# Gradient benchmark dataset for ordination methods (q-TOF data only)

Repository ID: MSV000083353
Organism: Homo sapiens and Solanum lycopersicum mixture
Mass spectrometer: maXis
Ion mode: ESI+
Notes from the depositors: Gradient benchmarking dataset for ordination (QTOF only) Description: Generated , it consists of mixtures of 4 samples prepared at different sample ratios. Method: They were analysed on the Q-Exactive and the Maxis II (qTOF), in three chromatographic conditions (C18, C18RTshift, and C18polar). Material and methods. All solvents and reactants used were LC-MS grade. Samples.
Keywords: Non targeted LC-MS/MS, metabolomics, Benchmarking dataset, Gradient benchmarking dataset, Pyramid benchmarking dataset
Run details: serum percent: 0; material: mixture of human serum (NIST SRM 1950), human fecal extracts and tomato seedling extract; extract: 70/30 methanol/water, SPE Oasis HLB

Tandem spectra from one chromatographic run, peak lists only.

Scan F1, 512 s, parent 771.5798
TRACE, up to 10%: 333.243, 402.277, 403.208 | MINOR, 10 to 30%: 394.269, 401.271, 404.289 | MAJOR, 30 to 70%: 403.286 | DOMINANT, over 70%: 393.267

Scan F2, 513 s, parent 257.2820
MAJOR, 30 to 70%: 97.071, 107.085, 115.964, 116.109, 131.979, 159.054, 182.080, 193.021, 202.870, 228.891 | DOMINANT, over 70%: 102.092

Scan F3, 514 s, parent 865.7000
TRACE, up to 10%: 227.107, 321.280, 322.289, 404.291, 405.295, 438.217, 483.347, 487.330, 487.369, 862.533 | MINOR, 10 to 30%: 403.287, 484.356 | MAJOR, 30 to 70%: 486.369 | DOMINANT, over 70%: 485.366

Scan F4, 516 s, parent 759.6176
TRACE, up to 10%: 161.133, 335.261, 337.273, 757.479 | MINOR, 10 to 30%: 375.255, 380.288, 402.270, 404.294, 406.306 | MAJOR, 30 to 70%: 184.076, 401.273 | DOMINANT, over 70%: 379.285, 403.285, 405.301

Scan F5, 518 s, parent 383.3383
MINOR, 10 to 30%: 81.069, 91.053, 133.102, 149.133, 161.134, 175.151 | MAJOR, 30 to 70%: 93.070, 107.087, 109.103, 119.086, 135.118, 147.119 | DOMINANT, over 70%: 95.087, 121.101

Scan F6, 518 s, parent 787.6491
TRACE, up to 10%: 185.074, 403.280, 407.311, 433.296 | MINOR, 10 to 30%: 184.075, 401.270, 402.273, 406.304 | DOMINANT, over 70%: 405.302

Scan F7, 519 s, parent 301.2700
MINOR, 10 to 30%: 91.056, 95.085, 96.052, 105.070, 107.086, 109.103, 119.085, 121.098, 135.082, 145.104, 171.115 | MAJOR, 30 to 70%: 107.050, 131.087 | DOMINANT, over 70%: 95.049

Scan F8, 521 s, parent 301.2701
TRACE, up to 10%: 93.069 | MINOR, 10 to 30%: 91.054, 95.086, 105.070, 107.049, 107.086, 117.071, 121.067, 129.070, 131.085, 135.082, 143.087, 145.103 | DOMINANT, over 70%: 95.050

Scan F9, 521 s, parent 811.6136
TRACE, up to 10%: 184.074, 402.272, 435.302 | MINOR, 10 to 30%: 401.269, 434.300 | DOMINANT, over 70%: 433.296

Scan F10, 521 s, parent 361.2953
TRACE, up to 10%: 91.054, 117.072, 147.118 | MINOR, 10 to 30%: 93.070, 95.086, 105.070, 107.049, 107.085, 109.102, 119.085, 121.064, 131.086, 205.160 | DOMINANT, over 70%: 95.049

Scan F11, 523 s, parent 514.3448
MINOR, 10 to 30%: 107.087, 134.060, 196.061, 283.265, 373.260, 413.290, 512.507 | MAJOR, 30 to 70%: 160.039, 256.267, 354.243, 372.260, 412.289 | DOMINANT, over 70%: 178.052, 238.074

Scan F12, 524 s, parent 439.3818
MINOR, 10 to 30%: 119.085, 121.102, 133.101, 135.118, 147.117, 149.134, 161.134, 163.149, 201.166, 204.184, 205.197 | MAJOR, 30 to 70%: 189.165, 191.181 | DOMINANT, over 70%: 203.181

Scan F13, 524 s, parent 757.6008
TRACE, up to 10%: 184.072, 341.250, 380.290, 403.274 | MINOR, 10 to 30%: 379.288, 402.272 | DOMINANT, over 70%: 401.269

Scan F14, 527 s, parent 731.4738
TRACE, up to 10%: 134.983, 184.074, 235.130, 353.175, 373.274, 376.261, 378.269, 401.258, 520.310 | MINOR, 10 to 30%: 375.252, 377.265, 453.216, 519.293 | DOMINANT, over 70%: 379.285

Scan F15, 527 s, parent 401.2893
TRACE, up to 10%: 105.068, 131.084, 145.101, 209.120, 299.242, 301.250, 311.296, 334.219, 376.224 | MINOR, 10 to 30%: 93.070, 95.050, 375.221 | MAJOR, 30 to 70%: 125.020 | DOMINANT, over 70%: 113.062

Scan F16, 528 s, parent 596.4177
MINOR, 10 to 30%: 135.117, 187.027, 221.156, 235.064, 237.079, 302.258, 319.264, 334.180 | MAJOR, 30 to 70%: 113.061, 335.171, 373.185, 435.208 | DOMINANT, over 70%: 301.255, 333.175

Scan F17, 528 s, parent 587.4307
TRACE, up to 10%: 188.117, 376.230 | MINOR, 10 to 30%: 113.061, 219.019, 301.254, 333.213, 357.209, 398.765, 399.225, 417.235 | MAJOR, 30 to 70%: 375.223, 398.261 | DOMINANT, over 70%: 209.121, 218.126

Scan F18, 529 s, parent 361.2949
MINOR, 10 to 30%: 91.055, 93.070, 95.085, 105.070, 107.049, 107.087, 109.101, 117.072, 119.084, 121.102, 131.085, 135.080, 145.101 | DOMINANT, over 70%: 95.049

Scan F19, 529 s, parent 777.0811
TRACE, up to 10%: 125.021, 209.121, 218.127, 398.762, 399.264 | MINOR, 10 to 30%: 398.261, 402.272 | DOMINANT, over 70%: 401.269

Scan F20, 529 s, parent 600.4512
MAJOR, 30 to 70%: 121.102, 133.102, 145.102, 157.102, 165.092, 171.118, 185.134, 197.133, 203.145, 233.155, 301.253, 303.199, 352.241 | DOMINANT, over 70%: 221.154

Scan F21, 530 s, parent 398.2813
MINOR, 10 to 30%: 98.975, 116.986, 125.025, 134.995, 195.020, 209.122, 301.256, 334.217 | MAJOR, 30 to 70%: 95.050, 333.213, 357.211, 376.225 | DOMINANT, over 70%: 113.060, 375.223

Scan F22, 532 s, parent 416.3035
MINOR, 10 to 30%: 95.086, 134.023, 154.051, 180.029, 204.066, 218.084, 222.078, 232.096, 236.096, 246.113, 250.110, 274.146 | MAJOR, 30 to 70%: 152.034 | DOMINANT, over 70%: 136.039

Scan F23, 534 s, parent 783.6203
TRACE, up to 10%: 184.075, 403.274, 406.301 | MAJOR, 30 to 70%: 402.271, 405.300 | DOMINANT, over 70%: 401.268

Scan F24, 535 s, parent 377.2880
MINOR, 10 to 30%: 125.019, 171.121, 175.026 | MAJOR, 30 to 70%: 95.041, 96.056, 106.070, 107.088, 121.101, 143.081, 145.099, 147.116, 177.133, 313.210 | DOMINANT, over 70%: 331.221

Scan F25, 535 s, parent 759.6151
TRACE, up to 10%: 184.074, 299.116, 345.278, 379.275, 401.268, 402.273, 407.305 | MINOR, 10 to 30%: 378.271, 406.302 | DOMINANT, over 70%: 377.268, 405.299

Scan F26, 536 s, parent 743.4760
TRACE, up to 10%: 207.136, 361.242, 377.265, 405.294, 406.302, 581.370 | MINOR, 10 to 30%: 247.132, 277.179, 335.259, 466.212, 467.214, 520.300 | DOMINANT, over 70%: 465.212, 519.291

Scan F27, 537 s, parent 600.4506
MAJOR, 30 to 70%: 133.102, 159.117, 165.092, 171.118, 183.117, 195.118, 197.133, 203.145, 303.198, 352.241 | DOMINANT, over 70%: 145.102, 157.102, 221.154, 233.154

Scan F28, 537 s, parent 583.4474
MAJOR, 30 to 70%: 133.101, 143.085, 183.118, 195.116, 197.131, 223.148 | DOMINANT, over 70%: 119.086, 145.101, 157.102, 171.117, 173.134, 199.148, 209.136, 221.152

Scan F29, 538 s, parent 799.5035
TRACE, up to 10%: 147.115, 231.023, 243.055, 291.195, 421.268, 619.402, 637.399 | MINOR, 10 to 30%: 243.090, 331.186, 550.274, 743.427 | MAJOR, 30 to 70%: 492.264, 549.270 | DOMINANT, over 70%: 491.262

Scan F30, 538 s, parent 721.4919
MINOR, 10 to 30%: 93.071, 147.117, 161.132, 189.130, 208.146, 261.222, 282.180, 336.268, 542.398 | MAJOR, 30 to 70%: 171.118, 207.140, 541.388 | DOMINANT, over 70%: 281.176, 335.260

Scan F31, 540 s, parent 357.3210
MINOR, 10 to 30%: 81.069, 91.054, 97.100 | MAJOR, 30 to 70%: 93.070, 95.085, 107.087, 109.100, 149.132, 163.151, 247.245, 265.255, 339.290 | DOMINANT, over 70%: 121.102, 135.117

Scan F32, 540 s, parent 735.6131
TRACE, up to 10%: 208.995, 223.052, 244.152, 339.216, 376.274, 376.776, 378.270, 379.213, 381.292, 397.226 | MINOR, 10 to 30%: 377.267, 380.286 | DOMINANT, over 70%: 379.282

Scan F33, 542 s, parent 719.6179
TRACE, up to 10%: 335.192, 379.221, 380.278, 439.232, 717.542 | MINOR, 10 to 30%: 335.214, 337.107, 337.161, 361.169, 378.272 | MAJOR, 30 to 70%: 364.292, 379.276 | DOMINANT, over 70%: 363.288, 377.268

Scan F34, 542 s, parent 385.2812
MAJOR, 30 to 70%: 91.054, 105.069, 109.101, 119.087, 133.100, 135.117, 147.118, 149.133, 161.133, 175.147 | DOMINANT, over 70%: 93.070, 95.086, 107.085, 121.100

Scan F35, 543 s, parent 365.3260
MINOR, 10 to 30%: 81.069, 147.118, 161.135, 175.149 | MAJOR, 30 to 70%: 91.054, 93.070, 105.069, 109.100, 119.085, 133.102, 135.116 | DOMINANT, over 70%: 95.085, 107.085, 121.101

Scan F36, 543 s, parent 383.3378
MINOR, 10 to 30%: 149.131, 161.133, 175.149 | MAJOR, 30 to 70%: 91.053, 93.070, 105.069, 107.085, 109.101, 119.085, 133.101, 135.117, 147.116 | DOMINANT, over 70%: 95.085, 121.101

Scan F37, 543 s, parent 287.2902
MAJOR, 30 to 70%: 91.055, 93.069, 95.086, 105.070, 107.086, 109.101, 119.085, 135.115, 161.134, 175.148, 205.195 | DOMINANT, over 70%: 121.100, 133.101, 147.116

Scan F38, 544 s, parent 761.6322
TRACE, up to 10%: 121.101, 135.116, 184.075, 287.274, 305.284, 365.305, 378.270, 381.292, 407.306 | MINOR, 10 to 30%: 377.267, 380.286, 406.302 | MAJOR, 30 to 70%: 379.282 | DOMINANT, over 70%: 405.298

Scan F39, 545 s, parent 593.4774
MINOR, 10 to 30%: 134.996, 153.009, 177.004, 211.137, 321.211, 364.228, 379.251, 403.251, 481.286, 482.296 | MAJOR, 30 to 70%: 361.241, 402.290, 421.261 | DOMINANT, over 70%: 363.221

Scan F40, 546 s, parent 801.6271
TRACE, up to 10%: 272.042, 359.253, 377.273, 402.267, 417.268, 419.195, 421.286, 491.255, 492.273, 799.455 | MINOR, 10 to 30%: 406.300 | MAJOR, 30 to 70%: 405.298, 420.279 | DOMINANT, over 70%: 419.278

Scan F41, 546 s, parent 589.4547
DOMINANT, over 70%: 109.100, 121.102, 124.124, 135.116, 174.990, 193.014, 209.054, 213.042, 213.083, 221.052, 235.070, 273.048, 309.175, 334.239

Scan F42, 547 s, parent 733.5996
TRACE, up to 10%: 125.021, 319.260, 380.284 | MINOR, 10 to 30%: 378.269, 379.281 | DOMINANT, over 70%: 377.266

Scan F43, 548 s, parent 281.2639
MAJOR, 30 to 70%: 91.054, 93.069, 119.085, 135.118, 137.096, 161.130, 175.146 | DOMINANT, over 70%: 95.084, 105.070, 107.085, 109.101, 121.102, 133.101, 147.116

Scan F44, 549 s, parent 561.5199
MINOR, 10 to 30%: 111.116 | MAJOR, 30 to 70%: 95.086, 109.100, 133.100, 135.116, 147.116, 149.133, 161.133, 163.147, 165.126, 175.148, 189.164 | DOMINANT, over 70%: 245.226, 263.237

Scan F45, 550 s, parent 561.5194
MAJOR, 30 to 70%: 95.085, 109.100, 121.100, 123.116, 133.101, 135.116, 147.116, 149.133, 161.132, 163.149, 175.148, 179.144 | DOMINANT, over 70%: 245.226, 263.237

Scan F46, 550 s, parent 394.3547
TRACE, up to 10%: 161.132 | MINOR, 10 to 30%: 91.053, 95.084, 105.068, 107.086, 109.099, 119.084, 121.101, 135.116, 147.117, 175.148 | MAJOR, 30 to 70%: 133.101 | DOMINANT, over 70%: 86.096, 132.101

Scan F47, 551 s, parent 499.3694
MAJOR, 30 to 70%: 109.101, 147.114, 183.047, 201.033, 205.137, 206.998, 231.013, 245.196, 296.081, 299.099, 482.332 | DOMINANT, over 70%: 140.068, 189.164, 481.326

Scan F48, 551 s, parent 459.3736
TRACE, up to 10%: 135.118, 166.096, 199.114, 231.019, 231.133, 338.209 | MINOR, 10 to 30%: 149.096, 175.116, 177.093, 177.166, 191.109, 205.123 | MAJOR, 30 to 70%: 337.205 | DOMINANT, over 70%: 165.091

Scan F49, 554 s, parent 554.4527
MINOR, 10 to 30%: 121.101, 149.012, 167.020, 223.048, 244.155, 265.253, 321.208, 339.287, 340.224, 357.233, 376.275, 376.775, 395.247 | DOMINANT, over 70%: 339.220

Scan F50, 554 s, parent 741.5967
MINOR, 10 to 30%: 245.032, 247.240, 355.191, 381.288, 388.776, 411.213, 414.222 | MAJOR, 30 to 70%: 265.253, 339.290, 379.280, 380.285, 388.272, 415.218 | DOMINANT, over 70%: 413.218

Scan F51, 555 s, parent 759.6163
TRACE, up to 10%: 184.073, 210.127, 377.235, 380.286, 388.273, 388.774, 400.275, 400.777, 405.287 | MINOR, 10 to 30%: 379.282, 404.285 | DOMINANT, over 70%: 403.281

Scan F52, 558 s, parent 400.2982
MINOR, 10 to 30%: 109.100, 119.085, 133.100, 285.259, 360.229 | MAJOR, 30 to 70%: 95.083, 105.070, 121.098, 134.996, 189.120, 303.269, 378.234 | DOMINANT, over 70%: 359.225, 377.233

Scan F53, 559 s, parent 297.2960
MINOR, 10 to 30%: 97.064, 109.101, 111.080, 163.149, 191.179, 247.242, 265.256 | MAJOR, 30 to 70%: 93.070, 95.084, 97.100, 135.115, 149.132 | DOMINANT, over 70%: 107.086, 121.101

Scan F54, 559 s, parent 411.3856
MAJOR, 30 to 70%: 95.084, 121.100, 133.100, 135.117, 147.116, 149.132, 177.164, 191.180, 201.164 | DOMINANT, over 70%: 109.101, 161.131, 175.149, 189.163, 203.180

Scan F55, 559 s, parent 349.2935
TRACE, up to 10%: 93.069, 95.083, 109.062, 110.063, 121.096, 133.102, 137.094, 193.158, 203.022, 217.075, 293.212 | MINOR, 10 to 30%: 123.078, 180.147 | DOMINANT, over 70%: 179.142

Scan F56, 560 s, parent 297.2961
MINOR, 10 to 30%: 91.054, 111.079, 163.148, 247.244, 265.252 | MAJOR, 30 to 70%: 93.070, 95.084, 97.065, 97.101, 109.101, 149.132 | DOMINANT, over 70%: 107.085, 121.100, 135.116

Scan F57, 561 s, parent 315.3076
MINOR, 10 to 30%: 93.070, 97.062, 111.080, 111.116, 265.250 | MAJOR, 30 to 70%: 95.084, 109.100, 163.147, 177.163, 247.242 | DOMINANT, over 70%: 107.084, 121.101, 135.118, 149.133

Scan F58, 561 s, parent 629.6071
TRACE, up to 10%: 121.100, 153.127, 167.142, 177.163, 191.177 | MINOR, 10 to 30%: 135.116, 149.133, 163.147, 248.244, 266.256, 298.281 | DOMINANT, over 70%: 247.242, 265.252, 297.279

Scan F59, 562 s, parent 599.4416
MINOR, 10 to 30%: 121.101, 187.027, 199.027, 283.048, 322.281, 335.186, 349.203, 395.207, 438.223, 439.218 | MAJOR, 30 to 70%: 303.268, 375.197, 437.218 | DOMINANT, over 70%: 321.279

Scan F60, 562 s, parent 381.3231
MAJOR, 30 to 70%: 95.085, 105.069, 107.085, 109.100, 119.085, 131.085, 133.100, 135.116, 145.101, 159.117, 173.132, 303.269 | DOMINANT, over 70%: 121.100, 285.257
